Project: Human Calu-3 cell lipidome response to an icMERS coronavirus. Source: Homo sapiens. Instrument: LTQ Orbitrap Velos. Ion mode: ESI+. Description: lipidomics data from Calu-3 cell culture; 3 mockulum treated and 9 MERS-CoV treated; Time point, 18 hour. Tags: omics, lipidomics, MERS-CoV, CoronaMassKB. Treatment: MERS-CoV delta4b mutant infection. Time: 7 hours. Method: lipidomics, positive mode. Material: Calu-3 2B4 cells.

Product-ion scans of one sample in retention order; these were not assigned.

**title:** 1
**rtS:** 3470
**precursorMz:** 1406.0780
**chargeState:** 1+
339.267=18%
340.281=13%
364.267=44%
365.243=22%
562.608=16%
702.577=69%
703.604=100%
704.601=62%
925.887=27%
926.840=33%

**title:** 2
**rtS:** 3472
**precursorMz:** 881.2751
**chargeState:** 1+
355.061=36%
356.093=36%
357.148=29%
358.196=17%
431.211=8%
447.278=8%
505.264=11%
506.185=9%
579.230=9%
818.179=100%

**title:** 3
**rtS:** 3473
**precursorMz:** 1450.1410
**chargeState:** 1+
746.600=56%
747.640=100%
748.607=71%
969.952=5%
970.865=4%

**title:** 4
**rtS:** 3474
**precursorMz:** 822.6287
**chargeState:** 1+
183.965=100%
184.949=8%
639.640=7%
681.604=4%
763.532=32%

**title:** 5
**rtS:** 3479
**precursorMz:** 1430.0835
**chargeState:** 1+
339.299=18%
364.259=14%
390.310=33%
561.563=9%
587.587=12%
702.612=55%
710.679=4%
726.802=4%
728.567=100%
950.817=43%

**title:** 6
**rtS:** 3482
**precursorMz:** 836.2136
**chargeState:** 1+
183.967=42%
505.103=21%
507.180=20%
651.622=34%
744.050=20%
745.194=42%
776.592=46%
777.568=20%
818.338=22%
819.190=100%

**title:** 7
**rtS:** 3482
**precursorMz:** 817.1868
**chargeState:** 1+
146.981=100%
164.008=24%
184.073=49%
307.299=21%
633.519=52%
634.523=19%
675.530=46%
676.535=30%
757.512=76%
758.516=36%

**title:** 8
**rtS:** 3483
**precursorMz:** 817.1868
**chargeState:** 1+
675.620=13%
676.589=8%
697.118=7%
711.085=19%
727.144=9%
757.585=100%
758.587=53%
773.560=18%
774.570=8%
799.318=7%

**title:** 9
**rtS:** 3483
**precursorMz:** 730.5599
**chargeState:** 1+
95.085=5%
184.073=13%
292.299=7%
293.303=9%
339.289=65%
340.292=100%
341.295=60%
390.276=10%
391.280=16%
392.282=10%

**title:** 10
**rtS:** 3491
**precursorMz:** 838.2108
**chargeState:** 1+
183.995=100%
653.648=41%
715.494=5%
778.717=6%
779.604=5%
821.097=26%

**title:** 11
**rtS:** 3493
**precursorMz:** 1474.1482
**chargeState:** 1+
563.687=10%
599.354=8%
681.671=11%
744.870=8%
746.675=56%
772.623=100%
784.627=7%
884.795=9%
923.807=12%
994.873=34%

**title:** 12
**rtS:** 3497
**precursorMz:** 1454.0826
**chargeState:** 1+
361.237=8%
364.230=9%
392.290=29%
561.557=6%
611.602=9%
702.563=35%
734.582=4%
752.561=100%
952.822=14%
974.793=16%
